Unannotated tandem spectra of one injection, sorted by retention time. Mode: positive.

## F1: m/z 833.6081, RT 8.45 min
120.9392 ... 2%; 163.9877 ... 2%; 253.1254 ... 2%; 264.0088 ... 6%; 499.3848 ... 2%; 500.3884 ... 2%; 533.3760 ... 2%; 572.5061 ... 2%; 575.5063 ... 1%; 718.4471 ... 2%; 736.6213 ... 2%; 745.5347 ... 1%; 759.5926 ... 3%; 761.6039 ... 2%; 762.6269 ... 9%; 763.6242 ... 3%; 765.6360 ... 2%; 766.5613 ... 3%; 767.5696 ... 1%; 777.5889 ... 2%; 802.5739 ... 4%; 803.5972 ... 2%; 830.6201 ... 2%; 830.6857 ... 2%; 831.5995 ... 7%; 833.6119 ... 100%

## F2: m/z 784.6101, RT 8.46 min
122.0716 ... 3%; 124.0623 ... 4%; 184.0541 ... 41%; 415.2782 ... 5%; 417.2912 ... 4%; 697.5406 ... 100%; 698.5444 ... 49%; 699.5500 ... 21%; 700.5553 ... 5%; 710.5724 ... 16%; 711.5770 ... 8%; 784.6107 ... 67%

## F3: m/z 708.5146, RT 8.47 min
116.0439 ... 4%; 172.0781 ... 4%; 208.1044 ... 7%; 236.1365 ... 3%; 378.3040 ... 4%; 439.1998 ... 14%; 446.3438 ... 13%; 447.3503 ... 4%; 470.3442 ... 8%; 474.3754 ... 3%; 495.2628 ... 87%; 496.2666 ... 28%; 497.2686 ... 5%; 551.3271 ... 97%; 552.3301 ... 40%; 553.3316 ... 11%; 607.3912 ... 100%; 608.3932 ... 41%; 609.3986 ... 8%; 663.4532 ... 75%; 664.4568 ... 45%; 665.4602 ... 10%; 674.6169 ... 8%; 675.6265 ... 5%; 708.5118 ... 5%

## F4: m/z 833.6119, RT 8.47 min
169.1115 ... 2%; 174.1297 ... 2%; 176.0457 ... 2%; 236.1334 ... 3%; 264.0105 ... 6%; 498.3774 ... 2%; 500.3915 ... 2%; 572.4876 ... 2%; 573.5051 ... 2%; 599.4955 ... 2%; 685.4360 ... 2%; 717.4447 ... 2%; 734.5966 ... 2%; 736.6129 ... 2%; 739.4317 ... 3%; 759.5608 ... 2%; 762.6291 ... 6%; 763.6359 ... 5%; 764.6291 ... 2%; 766.5572 ... 3%; 767.5614 ... 2%; 773.5870 ... 2%; 801.5886 ... 3%; 802.5861 ... 3%; 830.6005 ... 3%; 830.6514 ... 3%; 831.4634 ... 2%; 831.6139 ... 10%; 833.6107 ... 100%

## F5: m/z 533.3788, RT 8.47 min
175.0116 ... 2%; 176.0449 ... 6%; 184.9633 ... 3%; 203.0332 ... 3%; 282.2666 ... 13%; 299.2928 ... 4%; 365.0953 ... 8%; 477.3431 ... 2%; 485.3527 ... 2%; 531.3682 ... 9%; 531.4857 ... 4%; 533.3796 ... 100%

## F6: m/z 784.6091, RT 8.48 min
122.0709 ... 4%; 124.0619 ... 5%; 184.0536 ... 34%; 415.2756 ... 4%; 417.2907 ... 4%; 697.5396 ... 100%; 698.5421 ... 46%; 699.5496 ... 20%; 700.5554 ... 6%; 710.5716 ... 14%; 711.5734 ... 8%; 712.5815 ... 3%; 784.6086 ... 69%

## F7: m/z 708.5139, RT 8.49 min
208.0979 ... 6%; 439.2001 ... 12%; 440.1952 ... 3%; 446.3433 ... 11%; 470.3393 ... 4%; 495.2626 ... 88%; 496.2653 ... 26%; 497.2677 ... 5%; 551.3255 ... 100%; 552.3293 ... 37%; 553.3325 ... 6%; 607.3899 ... 94%; 608.3934 ... 46%; 609.3983 ... 10%; 663.4540 ... 75%; 664.4569 ... 40%; 665.4579 ... 8%; 674.6125 ... 5%; 708.5101 ... 4%

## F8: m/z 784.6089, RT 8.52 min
105.0425 ... 7%; 122.0709 ... 8%; 124.0623 ... 9%; 184.0537 ... 41%; 415.2756 ... 4%; 417.2934 ... 3%; 551.3284 ... 3%; 607.3919 ... 3%; 663.4558 ... 4%; 697.5394 ... 100%; 698.5424 ... 47%; 699.5497 ... 18%; 700.5552 ... 5%; 710.5715 ... 15%; 711.5760 ... 8%; 782.5764 ... 4%; 784.6086 ... 70%

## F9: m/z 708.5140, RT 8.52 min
208.1001 ... 3%; 439.1988 ... 17%; 440.2016 ... 3%; 446.3404 ... 6%; 495.2634 ... 80%; 496.2669 ... 26%; 497.2726 ... 6%; 551.3261 ... 100%; 552.3308 ... 44%; 553.3349 ... 9%; 607.3903 ... 93%; 608.3929 ... 44%; 609.3973 ... 9%; 663.4534 ... 72%; 664.4573 ... 38%; 665.4586 ... 8%; 708.5134 ... 3%

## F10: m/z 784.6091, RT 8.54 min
105.0432 ... 4%; 122.0714 ... 7%; 124.0617 ... 6%; 184.0537 ... 36%; 415.2743 ... 4%; 551.3256 ... 3%; 697.5396 ... 100%; 698.5438 ... 46%; 699.5505 ... 18%; 700.5585 ... 6%; 710.5713 ... 16%; 711.5771 ... 8%; 712.5794 ... 4%; 784.6093 ... 62%

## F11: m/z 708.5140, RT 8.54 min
208.1015 ... 6%; 378.2922 ... 3%; 439.1978 ... 18%; 440.2016 ... 4%; 446.3413 ... 8%; 447.3438 ... 4%; 470.3439 ... 4%; 495.2625 ... 89%; 496.2664 ... 32%; 497.2672 ... 6%; 551.3265 ... 100%; 552.3322 ... 38%; 553.3336 ... 6%; 607.3911 ... 100%; 608.3934 ... 37%; 609.3990 ... 12%; 663.4539 ... 64%; 664.4567 ... 36%; 665.4593 ... 8%; 674.6041 ... 6%; 675.6088 ... 3%

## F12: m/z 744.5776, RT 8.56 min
86.0667 ... 5%; 123.0908 ... 2%; 142.9257 ... 4%; 184.0554 ... 2%; 222.1173 ... 2%; 317.2031 ... 4%; 337.2650 ... 3%; 353.2208 ... 4%; 377.2592 ... 3%; 461.2009 ... 16%; 462.2014 ... 3%; 463.2136 ... 3%; 465.3542 ... 2%; 484.3566 ... 2%; 486.3798 ... 6%; 488.3288 ... 4%; 600.5126 ... 2%; 601.5208 ... 7%; 602.5219 ... 3%; 639.5054 ... 2%; 660.5204 ... 3%; 670.5404 ... 7%; 671.5201 ... 20%; 672.4752 ... 2%; 672.5311 ... 6%; 673.5342 ... 2%; 684.5654 ... 2%; 685.4594 ... 2%; 685.5658 ... 3%; 686.4452 ... 2%; 740.6324 ... 3%; 741.4493 ... 19%; 741.6031 ... 35%; 742.4537 ... 7%; 742.6039 ... 24%; 744.5770 ... 100%

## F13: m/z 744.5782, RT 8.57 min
105.0432 ... 3%; 123.0173 ... 4%; 124.9117 ... 3%; 317.1980 ... 6%; 318.1970 ... 2%; 365.0992 ... 2%; 374.2280 ... 2%; 377.2664 ... 3%; 379.2714 ... 2%; 393.2860 ... 2%; 461.2024 ... 9%; 462.1960 ... 3%; 463.2069 ... 4%; 464.2782 ... 2%; 464.3340 ... 3%; 477.3880 ... 2%; 484.3572 ... 3%; 486.3780 ... 5%; 488.3270 ... 5%; 575.4993 ... 2%; 601.5204 ... 9%; 602.5182 ... 2%; 615.4860 ... 4%; 616.5151 ... 3%; 649.5206 ... 2%; 670.5319 ... 3%; 671.5248 ... 17%; 672.5280 ... 7%; 700.5836 ... 2%; 740.6417 ... 2%; 741.4427 ... 18%; 741.6017 ... 34%; 741.6995 ... 2%; 742.4519 ... 6%; 742.6077 ... 16%; 744.5788 ... 100%

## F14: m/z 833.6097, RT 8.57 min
123.0947 ... 2%; 124.9103 ... 2%; 243.0454 ... 2%; 255.1062 ... 3%; 264.0122 ... 6%; 379.1961 ... 2%; 498.3719 ... 3%; 500.3934 ... 2%; 533.3834 ... 3%; 573.4969 ... 3%; 601.5167 ... 2%; 695.4679 ... 2%; 717.4571 ... 3%; 737.6158 ... 2%; 743.6169 ... 3%; 759.5717 ... 8%; 760.5668 ... 3%; 762.6252 ... 14%; 763.6382 ... 5%; 764.6243 ... 3%; 766.5777 ... 5%; 773.5720 ... 3%; 774.6124 ... 3%; 801.5739 ... 9%; 802.5883 ... 9%; 803.5908 ... 3%; 830.5804 ... 2%; 830.6438 ... 4%; 831.4769 ... 3%; 831.5891 ... 4%; 831.6379 ... 7%; 831.6835 ... 5%; 833.6100 ... 100%

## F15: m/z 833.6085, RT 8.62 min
197.0584 ... 2%; 236.1333 ... 2%; 242.0422 ... 2%; 243.0464 ... 5%; 257.0699 ... 2%; 264.0087 ... 4%; 572.4748 ... 2%; 575.5033 ... 2%; 736.6176 ... 1%; 737.6277 ... 1%; 759.5629 ... 4%; 760.5784 ... 4%; 762.6320 ... 7%; 764.6306 ... 2%; 766.5541 ... 3%; 767.5708 ... 3%; 774.5627 ... 1%; 801.5759 ... 10%; 802.5795 ... 6%; 803.6006 ... 4%; 804.5930 ... 2%; 830.6189 ... 3%; 831.5440 ... 2%; 831.6168 ... 5%; 833.6122 ... 100%

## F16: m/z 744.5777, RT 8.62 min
111.0891 ... 2%; 124.9126 ... 4%; 130.0599 ... 2%; 142.9269 ... 2%; 152.0466 ... 3%; 251.1094 ... 2%; 307.1409 ... 2%; 317.1978 ... 6%; 373.2263 ... 2%; 377.2653 ... 6%; 393.2927 ... 2%; 438.1863 ... 2%; 461.1984 ... 10%; 462.2086 ... 7%; 463.2119 ... 4%; 465.2274 ... 3%; 476.3841 ... 2%; 486.3741 ... 4%; 488.3389 ... 2%; 601.5226 ... 5%; 602.5421 ... 3%; 657.5140 ... 2%; 659.5128 ... 2%; 670.5325 ... 7%; 671.5350 ... 10%; 672.5228 ... 8%; 684.5559 ... 4%; 685.5474 ... 2%; 700.5801 ... 3%; 740.6574 ... 3%; 741.4518 ... 15%; 741.5438 ... 4%; 741.6067 ... 25%; 742.4482 ... 12%; 742.6060 ... 17%; 744.5762 ... 100%

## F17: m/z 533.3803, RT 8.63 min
132.9656 ... 3%; 176.0403 ... 2%; 181.0619 ... 2%; 183.0392 ... 2%; 184.9594 ... 4%; 253.0878 ... 2%; 266.1709 ... 2%; 281.2833 ... 3%; 282.2647 ... 12%; 299.2995 ... 4%; 307.1355 ... 2%; 365.0981 ... 5%; 449.2800 ... 2%; 473.2880 ... 2%; 531.3237 ... 4%; 531.3594 ... 12%; 531.4491 ... 4%; 533.3788 ... 100%

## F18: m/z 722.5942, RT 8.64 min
84.0504 ... 10%; 102.0278 ... 7%; 120.9403 ... 3%; 130.0614 ... 30%; 131.0653 ... 2%; 186.0943 ... 2%; 222.1178 ... 22%; 223.1226 ... 2%; 414.3520 ... 5%; 415.3534 ... 2%; 438.3526 ... 3%; 442.3511 ... 2%; 460.3585 ... 50%; 461.3625 ... 9%; 462.3675 ... 2%; 484.3593 ... 24%; 485.3612 ... 6%; 486.3735 ... 2%; 496.2655 ... 2%; 551.3287 ... 3%; 575.5015 ... 2%; 599.5033 ... 2%; 601.5153 ... 6%; 602.5226 ... 3%; 607.3928 ... 3%; 608.3900 ... 2%; 621.4862 ... 3%; 623.4965 ... 5%; 624.5053 ... 2%; 663.4492 ... 3%; 676.5864 ... 8%; 677.5970 ... 3%; 685.4350 ... 29%; 686.4450 ... 12%; 719.4596 ... 4%; 722.5944 ... 100%

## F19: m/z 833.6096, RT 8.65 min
81.0389 ... 1%; 167.0873 ... 1%; 226.9323 ... 1%; 243.0475 ... 6%; 264.0136 ... 4%; 361.1564 ... 1%; 500.3936 ... 2%; 572.4878 ... 1%; 575.4987 ... 3%; 717.4409 ... 1%; 737.6138 ... 1%; 743.5385 ... 1%; 747.5480 ... 2%; 749.3926 ... 1%; 759.5709 ... 4%; 760.5745 ... 3%; 762.6304 ... 5%; 763.6342 ... 3%; 766.5629 ... 3%; 767.5690 ... 2%; 773.5775 ... 2%; 774.5856 ... 2%; 775.5865 ... 1%; 797.3782 ... 1%; 801.5845 ... 11%; 802.5890 ... 6%; 803.5905 ... 5%; 804.6017 ... 2%; 829.6042 ... 1%; 830.6094 ... 2%; 830.6779 ... 1%; 831.6371 ... 2%; 833.6106 ... 100%

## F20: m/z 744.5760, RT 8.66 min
124.9101 ... 2%; 130.0630 ... 3%; 142.9198 ... 3%; 181.0670 ... 3%; 317.1997 ... 7%; 353.2657 ... 3%; 373.2324 ... 2%; 377.2582 ... 5%; 378.2605 ... 2%; 406.3188 ... 2%; 461.1987 ... 20%; 462.1968 ... 3%; 463.2190 ... 4%; 484.3569 ... 6%; 486.3717 ... 6%; 488.3348 ... 3%; 502.3948 ... 3%; 553.3919 ... 2%; 601.5228 ... 4%; 602.5143 ... 3%; 616.4875 ... 3%; 657.4968 ... 2%; 659.5212 ... 2%; 670.5612 ... 5%; 671.5312 ... 15%; 672.5250 ... 7%; 673.5245 ... 3%; 685.5642 ... 6%; 700.5892 ... 3%; 740.6349 ... 3%; 741.4428 ... 15%; 741.6171 ... 18%; 742.4457 ... 7%; 742.5566 ... 4%; 742.6033 ... 15%; 744.5751 ... 100%

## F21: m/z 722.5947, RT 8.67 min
84.0499 ... 12%; 102.0270 ... 5%; 120.9399 ... 3%; 130.0620 ... 38%; 131.0661 ... 3%; 176.1074 ... 3%; 222.1169 ... 26%; 223.1227 ... 4%; 263.2253 ... 2%; 414.3506 ... 5%; 415.3661 ... 2%; 438.3535 ... 4%; 460.3578 ... 57%; 461.3620 ... 14%; 462.3657 ... 3%; 466.3417 ... 2%; 484.3578 ... 31%; 485.3628 ... 8%; 551.3188 ... 2%; 575.5020 ... 3%; 576.5042 ... 3%; 599.5135 ... 3%; 601.5178 ... 4%; 602.5190 ... 2%; 607.3881 ... 3%; 621.4866 ... 3%; 623.5023 ... 6%; 624.5073 ... 3%; 663.4497 ... 2%; 676.5857 ... 7%; 677.5899 ... 3%; 685.4359 ... 20%; 686.4377 ... 7%; 719.4609 ... 6%; 720.4669 ... 2%; 722.5945 ... 100%

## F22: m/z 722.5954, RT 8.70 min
84.0510 ... 9%; 102.0275 ... 4%; 120.9391 ... 2%; 130.0613 ... 19%; 131.0660 ... 2%; 176.1107 ... 2%; 186.0918 ... 2%; 222.1162 ... 16%; 223.1166 ... 2%; 414.3516 ... 5%; 415.3560 ... 1%; 438.3531 ... 3%; 439.2100 ... 2%; 442.3478 ... 3%; 460.3588 ... 38%; 461.3619 ... 11%; 466.3431 ... 2%; 484.3586 ... 26%; 485.3655 ... 7%; 551.3270 ... 3%; 575.5091 ... 2%; 599.5034 ... 3%; 601.5201 ... 5%; 602.5200 ... 2%; 607.3942 ... 2%; 621.4872 ... 3%; 622.4878 ... 2%; 623.4968 ... 5%; 624.5040 ... 2%; 676.5867 ... 5%; 677.5911 ... 4%; 685.4397 ... 19%; 686.4361 ... 5%; 719.4547 ... 3%; 719.5922 ... 2%; 722.5952 ... 100%

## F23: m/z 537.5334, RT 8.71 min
281.2818 ... 15%; 282.2668 ... 100%; 283.2692 ... 23%; 299.2952 ... 19%; 300.2975 ... 5%; 534.3785 ... 11%

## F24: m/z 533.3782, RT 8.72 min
281.2842 ... 18%; 282.2666 ... 100%; 283.2701 ... 11%; 299.2935 ... 25%; 300.2970 ... 3%; 531.3783 ... 4%; 531.4774 ... 3%; 533.3782 ... 52%

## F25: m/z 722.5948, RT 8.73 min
84.0515 ... 10%; 95.0574 ... 2%; 102.0274 ... 7%; 120.9411 ... 3%; 130.0620 ... 32%; 176.1079 ... 2%; 186.0923 ... 4%; 222.1177 ... 17%; 223.1185 ... 4%; 263.2256 ... 2%; 414.3548 ... 6%; 438.3505 ... 3%; 442.3447 ... 2%; 460.3590 ... 51%; 461.3632 ... 14%; 462.3593 ... 2%; 466.3478 ... 3%; 484.3577 ... 30%; 485.3638 ... 6%; 495.2604 ... 2%; 551.3234 ... 2%; 575.5013 ... 6%; 601.5176 ... 3%; 602.5279 ... 3%; 621.4862 ... 5%; 622.4863 ... 3%; 623.5022 ... 7%; 624.5005 ... 2%; 663.4464 ... 2%; 676.5897 ... 9%; 677.5871 ... 4%; 685.4348 ... 19%; 686.4389 ... 9%; 719.4619 ... 4%; 720.4794 ... 2%; 722.5936 ... 100%

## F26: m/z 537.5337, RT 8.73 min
281.2838 ... 15%; 282.2671 ... 100%; 283.2703 ... 21%; 299.2938 ... 20%; 534.3808 ... 7%; 535.3829 ... 3%

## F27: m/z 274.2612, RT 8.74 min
70.0334 ... 6%; 88.0460 ... 8%; 100.0463 ... 3%; 102.0628 ... 7%; 106.0585 ... 10%; 117.0430 ... 4%; 230.1228 ... 4%; 230.2366 ... 3%; 254.2352 ... 7%; 256.2504 ... 17%; 257.2547 ... 5%; 272.1381 ... 3%; 272.2403 ... 3%; 274.2614 ... 100%

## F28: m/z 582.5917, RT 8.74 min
184.9592 ... 4%; 281.2823 ... 26%; 282.2664 ... 100%; 283.2701 ... 18%; 299.2942 ... 40%; 300.2952 ... 16%; 521.5234 ... 3%; 537.5343 ... 20%; 538.5383 ... 8%; 579.3107 ... 3%; 580.5984 ... 3%

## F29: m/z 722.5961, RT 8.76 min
84.0514 ... 8%; 102.0283 ... 9%; 120.9410 ... 2%; 130.0615 ... 22%; 131.0680 ... 2%; 204.1117 ... 2%; 222.1181 ... 20%; 223.1206 ... 2%; 414.3489 ... 4%; 415.3633 ... 2%; 438.3536 ... 3%; 439.2148 ... 2%; 442.3491 ... 4%; 460.3591 ... 49%; 461.3610 ... 14%; 462.3675 ... 2%; 466.3511 ... 3%; 484.3608 ... 26%; 485.3641 ... 9%; 495.2665 ... 2%; 575.5064 ... 3%; 599.5048 ... 2%; 601.5157 ... 5%; 602.5174 ... 2%; 607.3895 ... 3%; 621.4862 ... 4%; 622.4918 ... 2%; 623.5015 ... 6%; 624.5089 ... 2%; 663.4551 ... 3%; 676.5882 ... 11%; 677.5914 ... 4%; 685.4398 ... 21%; 686.4455 ... 6%; 719.4600 ... 4%; 722.5958 ... 100%

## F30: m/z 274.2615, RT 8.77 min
71.0542 ... 3%; 88.0489 ... 4%; 91.0248 ... 3%; 106.0624 ... 8%; 191.0642 ... 5%; 204.0798 ... 4%; 212.2173 ... 4%; 218.0933 ... 5%; 230.1344 ... 4%; 254.2336 ... 4%; 256.2481 ... 12%; 257.2532 ... 4%; 272.2269 ... 3%; 274.2614 ... 100%

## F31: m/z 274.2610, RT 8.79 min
70.0322 ... 7%; 88.0464 ... 6%; 102.0646 ... 5%; 105.0414 ... 6%; 106.0594 ... 6%; 123.0925 ... 3%; 178.0620 ... 3%; 184.9602 ... 5%; 191.0664 ... 3%; 218.0912 ... 7%; 228.2155 ... 5%; 230.1209 ... 5%; 233.1181 ... 6%; 256.2479 ... 20%; 257.2533 ... 3%; 272.1347 ... 4%; 272.2358 ... 4%; 274.2619 ... 100%

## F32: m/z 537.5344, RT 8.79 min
181.0606 ... 4%; 189.1932 ... 3%; 256.2502 ... 7%; 281.2814 ... 13%; 282.2668 ... 100%; 283.2718 ... 16%; 299.2932 ... 19%; 300.2992 ... 6%; 534.3819 ... 26%; 535.3254 ... 5%; 535.3882 ... 10%

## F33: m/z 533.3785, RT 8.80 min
123.0134 ... 2%; 137.0336 ... 2%; 162.0299 ... 2%; 184.9592 ... 3%; 281.2843 ... 4%; 282.2665 ... 41%; 299.2926 ... 8%; 365.1006 ... 5%; 365.1643 ... 2%; 485.3539 ... 2%; 531.2872 ... 2%; 531.3767 ... 11%; 531.4838 ... 5%; 533.3788 ... 100%

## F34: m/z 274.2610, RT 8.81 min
70.0336 ... 5%; 88.0474 ... 7%; 90.9474 ... 5%; 91.0255 ... 6%; 102.0633 ... 3%; 106.0579 ... 5%; 179.0641 ... 3%; 184.9586 ... 4%; 191.0674 ... 11%; 218.0977 ... 3%; 230.1255 ... 5%; 230.2337 ... 4%; 233.1172 ... 6%; 254.2359 ... 6%; 256.2485 ... 14%; 274.2613 ... 100%

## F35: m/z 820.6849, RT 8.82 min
480.3700 ... 3%; 498.3741 ... 7%; 500.3914 ... 17%; 501.3925 ... 4%; 558.4615 ... 5%; 671.5205 ... 6%; 672.5196 ... 5%; 758.5922 ... 7%; 759.6018 ... 7%; 760.5946 ... 5%; 762.6262 ... 100%; 763.6320 ... 52%; 764.6348 ... 25%; 765.6393 ... 5%; 818.6912 ... 4%

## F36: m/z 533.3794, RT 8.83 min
95.0583 ... 2%; 158.9413 ... 2%; 162.0274 ... 3%; 175.0130 ... 3%; 184.9587 ... 3%; 200.9557 ... 2%; 209.1017 ... 3%; 281.2809 ... 4%; 282.2669 ... 26%; 283.2765 ... 3%; 299.2935 ... 8%; 341.1984 ... 3%; 365.0947 ... 6%; 431.2647 ... 2%; 447.2304 ... 3%; 531.2592 ... 3%; 531.3605 ... 8%; 531.3969 ... 12%; 531.4819 ... 5%; 531.5239 ... 3%; 533.3795 ... 100%

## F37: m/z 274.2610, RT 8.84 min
88.0459 ... 11%; 91.0279 ... 4%; 102.0632 ... 6%; 105.0437 ... 5%; 106.0592 ... 10%; 155.0638 ... 7%; 193.0835 ... 4%; 230.1224 ... 7%; 233.1161 ... 4%; 256.2507 ... 12%; 272.1833 ... 4%; 272.2241 ... 4%; 274.2597 ... 100%

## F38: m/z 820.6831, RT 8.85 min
498.3733 ... 6%; 499.3762 ... 4%; 500.3874 ... 14%; 501.3961 ... 4%; 502.4021 ... 4%; 558.4663 ... 7%; 671.5208 ... 5%; 672.5351 ... 5%; 758.5948 ... 6%; 759.5969 ... 4%; 760.6017 ... 5%; 762.6276 ... 100%; 763.6299 ... 54%; 764.6349 ... 20%; 765.6410 ... 10%; 818.6052 ... 4%

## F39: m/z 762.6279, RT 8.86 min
144.0790 ... 2%; 236.1337 ... 13%; 237.1373 ... 1%; 480.3657 ... 5%; 481.3654 ... 1%; 482.3802 ... 5%; 483.3846 ... 2%; 498.3767 ... 18%; 499.3807 ... 5%; 500.3921 ... 33%; 501.3954 ... 10%; 502.4045 ... 5%; 503.4104 ... 1%; 671.5245 ... 3%; 672.5275 ... 11%; 673.5316 ... 4%; 674.5402 ... 1%; 685.5573 ... 1%; 759.5955 ... 7%; 760.6065 ... 4%; 762.6274 ... 100%

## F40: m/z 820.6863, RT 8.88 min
498.3786 ... 9%; 500.3932 ... 13%; 501.3979 ... 6%; 558.4687 ... 4%; 559.4761 ... 4%; 671.5352 ... 4%; 672.5325 ... 3%; 758.5914 ... 9%; 759.5939 ... 6%; 760.5981 ... 5%; 762.6259 ... 100%; 763.6313 ... 52%; 764.6349 ... 22%; 765.6442 ... 6%

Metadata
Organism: Cortinarius causticus
Mass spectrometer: impact HD
Run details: setting: wild collected, mushroom festival, rural; material: mushroom fruiting body tissue; extract: methanol
Title: Mount Pisgah Mushrooms 2019 Samples
